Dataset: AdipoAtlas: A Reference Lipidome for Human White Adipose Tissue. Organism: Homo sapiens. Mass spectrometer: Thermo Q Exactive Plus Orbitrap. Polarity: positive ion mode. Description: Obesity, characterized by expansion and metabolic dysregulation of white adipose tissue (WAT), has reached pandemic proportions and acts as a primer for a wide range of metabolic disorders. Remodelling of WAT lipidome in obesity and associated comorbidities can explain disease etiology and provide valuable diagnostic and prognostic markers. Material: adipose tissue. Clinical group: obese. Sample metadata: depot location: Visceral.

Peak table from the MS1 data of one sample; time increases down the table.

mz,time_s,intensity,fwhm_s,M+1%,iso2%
588.718,494,2.6e5,12,-,-
189.073,494,2.1e5,16,-,-
568.340,494,1.0e6,7,31,5
158.012,495,1.7e6,20,-,-
235.913,495,2.9e5,15,-,-
368.279,495,4.7e5,6,22,-
214.096,495,2.8e5,3,-,-
518.322,496,2.2e6,5,24,-
184.073,496,8.6e5,10,6,-
534.296,496,5.3e5,6,25,-
567.325,496,4.2e5,5,11,-
590.322,496,2.1e5,6,-,-
570.355,496,3.6e5,6,39,-
214.084,497,5.8e5,9,-,-
159.030,497,3.2e5,120,-,-
566.322,497,1.3e6,5,-,-
582.296,497,2.6e5,5,42,-
618.068,498,2.2e5,13,-,-
562.327,498,7.5e5,6,27,9
486.254,498,4.8e5,9,-,-
540.832,499,3.5e5,18,-,-
622.339,499,2.2e5,5,-,-
494.324,499,6.9e5,7,32,-
186.112,499,2.0e5,7,-,-
529.374,500,3.3e5,6,22,-
511.388,500,2.3e5,3,-,-
594.486,500,3.3e5,6,45,-
550.375,501,8.1e5,6,-,-
548.372,501,5.6e5,7,54,-
540.330,501,5.4e5,23,-,-
202.994,501,5.1e5,25,-,-
385.207,501,2.2e5,5,-,-
567.355,501,2.5e6,6,29,8
1079.772,501,8.7e5,4,55,18
627.367,501,8.4e5,5,29,-
284.177,501,7.9e5,4,25,-
560.311,501,5.6e5,6,34,-
587.452,501,5.2e5,5,33,-
1057.790,501,3.9e5,3,48,25
1072.729,501,3.8e5,3,79,-
482.324,501,3.3e5,5,24,-
544.851,501,2.4e5,5,-,-
165.051,502,1.8e6,7,-,-
407.188,502,8.8e5,5,22,-
430.265,502,3.1e5,6,-,-
527.387,502,3.0e5,4,-,-
429.170,502,2.6e5,3,-,-
293.182,502,4.8e5,6,-,-
773.457,502,2.9e5,5,-,-
592.470,502,2.8e5,6,45,-
651.306,502,2.5e5,6,30,-
510.355,503,1.1e6,7,27,-
171.149,503,4.8e5,185,-,-
214.082,503,2.1e5,3,-,-
344.279,504,6.9e5,6,28,-
342.264,504,4.2e5,7,-,-
279.647,504,2.5e5,5,-,-
166.086,505,6.7e5,6,-,-
558.295,505,6.2e5,5,26,8
184.073,505,4.0e5,6,-,-
468.308,505,2.3e5,6,-,-
496.357,506,3.4e5,4,29,-
515.313,507,3.8e5,5,50,-
314.020,507,3.1e5,7,-,-
508.340,507,2.2e5,6,-,-
534.296,508,2.2e6,6,24,7
180.978,508,1.1e6,4,-,-
594.308,508,5.8e5,6,29,-
554.393,508,4.0e5,5,39,-
1013.653,508,3.6e5,4,71,-
478.330,508,2.5e5,2,-,-
740.397,508,2.3e5,6,41,-
166.086,508,8.8e5,3,-,-
248.043,508,3.5e5,27,-,-
267.647,508,3.3e5,5,24,-
158.972,509,8.8e5,39,-,-
214.084,509,4.8e5,12,-,-
214.095,509,4.5e5,7,-,-
216.096,509,4.4e5,114,-,-
276.652,509,3.4e5,6,-,-
158.012,509,1.6e6,15,-,-
520.329,510,2.7e5,3,-,-
210.058,510,8.5e5,156,-,-
158.154,511,7.1e5,49,-,-
528.338,511,2.1e5,24,-,-
180.978,511,1.2e6,22,-,-
516.306,511,6.5e5,5,27,-
607.372,511,5.8e5,47,-,-
482.324,512,1.5e6,6,-,-
219.170,512,2.3e5,6,-,-
504.306,512,2.3e5,6,35,-
483.327,513,4.0e5,6,-,-
480.345,514,3.2e5,8,30,-
603.059,514,2.3e5,13,-,-
606.369,515,2.4e6,49,64,-
211.012,515,1.2e6,43,-,-
253.037,516,3.3e5,35,-,-
550.827,517,2.9e5,8,69,-
282.027,517,2.5e5,31,-,-
166.086,517,1.2e6,31,-,-
525.315,517,3.0e5,12,25,-
184.003,517,2.5e5,12,-,-
536.337,517,2.3e5,7,-,-
468.309,518,1.1e6,5,24,3
316.248,519,7.6e5,6,17,-
562.343,519,6.2e5,24,-,-
314.233,520,2.3e5,9,-,-
510.392,522,6.4e5,6,31,-
154.059,523,1.4e6,7,-,-
170.033,523,5.3e5,7,-,-
508.376,523,1.4e6,6,33,5
562.845,523,3.6e5,24,-,-
230.045,523,2.2e5,7,-,-
572.840,525,4.4e5,9,55,-
594.853,526,3.6e5,9,80,-
530.281,526,4.5e5,12,24,-
214.095,527,4.2e5,62,-,-
329.316,528,2.3e5,6,-,-
202.994,529,4.7e5,24,-,-
451.215,529,3.5e5,6,20,-
447.263,530,6.4e5,6,-,-
504.342,531,2.1e5,5,32,-
214.096,532,3.1e5,7,-,-
795.487,534,3.7e5,6,9,-
310.201,534,2.0e5,7,26,-
158.973,535,9.5e5,37,-,-
214.084,535,5.2e5,24,-,-
794.484,535,6.8e5,8,101,-
718.549,536,1.3e6,6,46,-
628.383,538,2.1e6,49,63,-
214.084,539,4.6e5,11,-,-
288.217,539,6.4e5,6,16,-
629.386,540,5.0e5,47,-,-
676.360,541,5.5e5,8,-,-
550.827,541,2.4e5,7,-,-
180.978,543,1.1e6,41,-,-
594.853,544,6.7e5,8,70,-
584.356,545,7.3e5,23,-,-
301.285,545,7.2e5,6,19,-
572.840,545,4.9e5,9,65,-
584.858,548,4.7e5,23,-,-
158.013,550,1.6e6,98,-,-
214.085,552,5.5e5,18,-,-
286.201,553,4.1e5,7,-,-
158.154,555,6.7e5,23,-,-
574.307,555,3.6e5,12,37,-
167.048,555,3.3e5,108,-,-
490.286,556,2.1e6,6,22,4
165.051,557,2.0e6,52,-,-
210.058,557,7.8e5,26,-,-
591.346,557,2.1e5,86,-,-
166.086,562,3.0e5,24,-,-
650.396,563,1.9e6,48,-,-
165.051,565,2.0e6,11,-,-
153.113,565,2.7e5,6,-,-
158.973,566,9.3e5,30,-,-
439.608,566,2.2e5,18,-,-
260.186,567,6.8e5,6,15,-
594.377,569,2.1e5,33,-,-
606.369,570,8.4e5,23,58,-
177.055,573,4.8e5,87,-,-
650.897,576,1.2e6,48,-,-
223.096,576,2.9e5,59,-,-
189.073,577,3.0e5,192,-,-
210.058,577,7.8e5,27,-,-
158.972,579,9.1e5,4,-,-
651.399,579,4.8e5,50,-,-
159.970,581,1.8e6,36,-,-
534.312,582,1.1e6,6,27,5
618.333,582,2.9e5,13,31,-
241.204,584,1.0e6,11,31,-
255.226,585,1.6e6,6,12,-
246.170,586,7.2e5,8,15,-
616.390,587,2.4e5,32,-,-
454.284,589,3.7e5,35,68,-
628.884,590,4.8e5,23,-,-
698.908,590,4.2e5,9,95,-
158.973,593,9.3e5,18,-,-
628.382,595,8.6e5,24,24,-
526.323,595,2.3e5,9,23,-
515.332,596,1.3e6,12,53,-
672.409,598,1.5e6,46,67,-
228.069,600,4.2e5,83,-,-
158.973,600,9.9e5,11,-,-
159.030,600,3.0e5,34,-,-
167.048,604,3.7e5,93,-,-
578.338,607,7.7e5,6,27,6
183.061,607,4.1e5,174,-,-
235.173,608,1.1e6,6,11,-
180.978,608,9.5e5,21,-,-
210.058,608,7.4e5,17,-,-
695.425,608,3.0e5,47,-,-
638.403,608,2.3e5,23,-,-
193.986,609,5.6e5,104,-,-
232.154,609,6.8e5,7,13,-
469.294,609,3.6e5,42,-,-
650.897,614,5.4e5,23,-,-
503.294,614,2.1e5,67,15,-
184.003,615,3.0e5,89,-,-
650.395,617,8.1e5,23,-,-
989.523,618,2.1e5,9,46,14
694.422,620,9.6e5,46,75,-
158.973,620,9.5e5,14,-,-
651.399,620,2.2e5,19,-,-
495.265,621,2.1e5,9,52,-
660.416,621,2.2e5,32,-,-
468.959,622,4.4e5,44,-,-
333.940,624,4.9e5,103,-,-
223.096,624,2.8e5,17,-,-
210.058,625,8.0e5,17,-,-
165.051,627,2.3e6,62,-,-
180.978,628,8.5e5,32,-,-
622.364,630,4.3e5,6,30,-
175.975,632,3.7e5,74,-,-
158.973,633,1.0e6,9,-,-
159.030,633,3.3e5,26,-,-
218.139,634,9.2e5,2,-,-
193.986,634,6.9e5,32,-,-
214.096,634,3.8e5,5,-,-
158.973,635,9.4e5,3,-,-
362.209,635,3.3e5,8,-,-
153.113,635,2.2e5,3,-,-
210.058,636,7.5e5,12,-,-
218.139,636,1.7e6,5,10,-
221.157,636,4.6e5,6,16,-
184.003,636,3.5e5,51,-,-
211.012,637,2.1e6,60,-,-
158.973,637,9.5e5,3,-,-
672.408,640,6.7e5,25,30,-
223.096,641,2.6e5,33,-,-
672.910,642,5.5e5,19,13,-
716.435,643,7.5e5,42,76,-
202.994,643,4.7e5,58,-,-
483.969,643,4.4e5,44,49,-
258.170,647,3.3e5,7,14,-
483.635,648,6.0e5,44,-,-
165.051,651,2.3e6,21,-,-
214.096,652,3.4e5,5,-,-
342.212,653,3.4e5,8,33,-
613.359,653,2.4e5,76,-,-
498.644,653,4.8e5,27,-,-
193.986,654,8.0e5,16,-,-
525.307,655,2.2e5,75,-,-
217.129,655,2.2e5,6,-,-
229.155,656,3.8e5,8,14,-
177.055,656,4.1e5,3,-,-
397.017,656,3.3e5,92,-,-
384.223,658,4.3e5,8,-,-
159.030,659,3.0e5,14,-,-
210.028,659,4.6e5,105,-,-
165.051,660,2.3e6,6,-,-
165.051,662,2.3e6,9,-,-
183.061,662,4.3e5,47,9,-
694.923,662,3.2e5,21,21,-
706.898,663,2.6e5,7,72,-
379.991,663,4.4e5,91,-,-
180.978,664,8.3e5,44,-,-
738.949,664,3.4e5,44,-,-
214.087,665,9.8e5,5,-,-
159.970,665,1.8e6,63,-,-
694.421,665,5.1e5,21,35,-
738.448,665,4.0e5,43,-,-
175.975,665,3.9e5,32,-,-
218.975,666,2.2e5,66,-,-
498.979,667,2.7e5,29,-,-
194.118,668,2.0e6,9,13,-
207.142,668,1.1e6,7,10,-
498.310,668,6.2e5,44,-,-
166.052,669,3.4e5,45,-,-
468.959,669,2.3e5,21,-,-
235.913,676,8.9e5,178,-,-
364.225,676,3.8e5,6,39,-
193.986,677,9.3e5,13,-,-
660.842,678,3.0e5,6,-,-
159.030,678,2.7e5,7,-,-
175.975,678,4.7e5,20,-,-
203.032,679,2.3e5,191,-,-
233.915,680,9.2e5,158,-,-
158.973,681,1.1e6,44,-,-
193.986,682,9.2e5,5,-,-
483.635,682,3.5e5,21,13,-
274.975,682,2.1e5,166,-,-
165.051,682,2.2e6,6,-,-
297.991,682,4.1e5,184,11,-
406.236,682,3.7e5,8,46,-
716.936,682,2.7e5,24,-,-
527.661,683,3.3e5,24,-,-
256.964,684,2.9e5,162,-,-
721.411,686,6.8e5,7,-,-
159.030,686,2.7e5,7,-,-
513.320,686,3.8e5,40,50,-
716.435,686,3.7e5,24,-,-
760.461,686,2.4e5,38,-,-
200.023,687,2.4e5,201,-,-
721.914,687,5.3e5,7,15,-
193.002,687,4.4e5,87,-,-
167.048,687,3.9e5,32,-,-
153.113,687,2.7e5,5,-,-
722.416,688,2.1e5,7,-,-
483.969,688,2.3e5,21,50,-
415.241,688,2.3e5,21,-,-
315.964,689,4.2e5,187,-,-
760.962,689,2.1e5,13,20,-
165.051,690,2.4e6,7,-,-
512.985,690,5.2e5,43,-,-
547.320,690,2.6e5,46,-,-
210.028,690,5.9e5,52,7,-
175.975,691,4.4e5,32,-,-
569.333,691,2.2e5,29,28,-
193.986,692,1.0e6,16,-,-
165.051,693,2.1e6,17,-,-
182.032,693,3.4e5,15,-,-
527.995,696,2.8e5,23,-,-
210.058,697,7.7e5,53,-,-
386.238,698,2.4e5,9,36,-
214.095,698,4.7e5,7,-,-
233.915,699,8.4e5,9,-,-
184.003,699,3.9e5,35,-,-
171.149,700,5.1e5,47,-,-
210.058,701,7.7e5,3,-,-
212.074,703,1.5e6,205,-,-
158.154,704,7.6e5,128,-,-
177.055,704,5.9e5,47,-,-
171.149,704,5.0e5,4,-,-
223.096,705,3.6e5,15,-,-
158.154,705,8.3e5,2,-,-
165.113,705,3.2e5,2,-,-
175.985,708,2.0e6,209,-,-
158.154,708,1.1e6,2,-,-
177.055,708,7.4e5,4,-,-
184.003,708,5.2e5,15,-,-
165.113,708,4.0e5,3,-,-
183.061,708,1.2e6,4,8,-
235.012,708,6.7e5,18,-,-
627.869,708,2.6e5,16,78,-
162.112,709,2.0e6,5,-,-
165.113,709,8.4e5,2,-,-
159.016,709,2.1e5,15,21,-
217.049,710,5.9e5,13,-,-
212.016,710,2.2e5,12,-,-
176.023,711,9.9e5,21,6,-
156.981,711,3.2e5,20,-,-
202.013,711,2.9e5,21,-,-
199.039,711,2.5e6,11,-,-
162.112,711,2.2e6,6,-,-
171.169,711,7.7e5,37,-,-
276.196,711,2.1e5,6,-,-
223.096,712,5.1e5,10,-,-
160.987,712,2.3e5,15,-,-
153.113,712,2.4e6,3,-,-
178.109,714,1.1e6,5,-,-
175.985,715,2.4e6,19,-,-
259.147,715,2.4e5,15,-,-
158.154,716,1.3e6,9,-,-
223.096,716,4.7e5,3,-,-
214.095,718,3.7e5,5,-,-
276.196,719,2.3e5,4,-,-
152.101,720,3.2e5,10,-,-
199.039,720,1.8e6,4,-,-
214.108,721,2.2e5,3,-,-
171.101,722,2.1e5,15,-,-
276.196,722,2.3e5,5,-,-
214.095,725,3.7e5,9,-,-
171.149,726,6.5e5,30,-,-
221.151,726,3.6e5,11,-,-
193.145,726,2.7e5,9,-,-
183.124,727,4.0e5,88,-,-
276.196,728,2.3e5,4,-,-
154.134,728,3.4e5,11,-,-
214.084,730,4.5e5,9,-,-
206.140,731,9.5e5,11,-,-
220.156,731,4.3e5,11,-,-
193.145,731,3.4e5,4,-,-
272.162,731,3.3e5,13,-,-
232.156,731,2.3e5,4,-,-
164.118,732,3.5e5,11,-,-
154.117,732,3.3e5,10,-,-
222.171,732,2.1e5,12,-,-
276.196,733,2.3e5,9,-,-
175.985,736,2.4e6,18,-,-
246.146,738,2.3e5,46,-,-
152.101,739,4.0e5,31,-,-
193.128,739,2.3e5,42,-,-
195.124,739,2.2e5,8,-,-
161.082,740,1.1e6,73,10,-
179.129,740,9.8e5,78,-,-
152.082,740,5.3e5,90,-,-
193.145,740,3.2e5,2,-,-
166.117,740,2.9e5,50,-,-
197.103,740,2.3e5,88,-,-
276.196,741,2.2e5,6,-,-
217.119,742,1.1e6,46,-,-
231.135,742,9.3e5,90,-,-
219.135,742,8.1e5,77,-,-
187.098,742,3.0e5,6,-,-
214.084,745,4.4e5,7,-,-
223.096,746,5.8e5,105,-,-
193.145,748,2.6e5,7,-,-
214.095,750,4.3e5,11,-,-
214.084,751,4.9e5,7,-,-
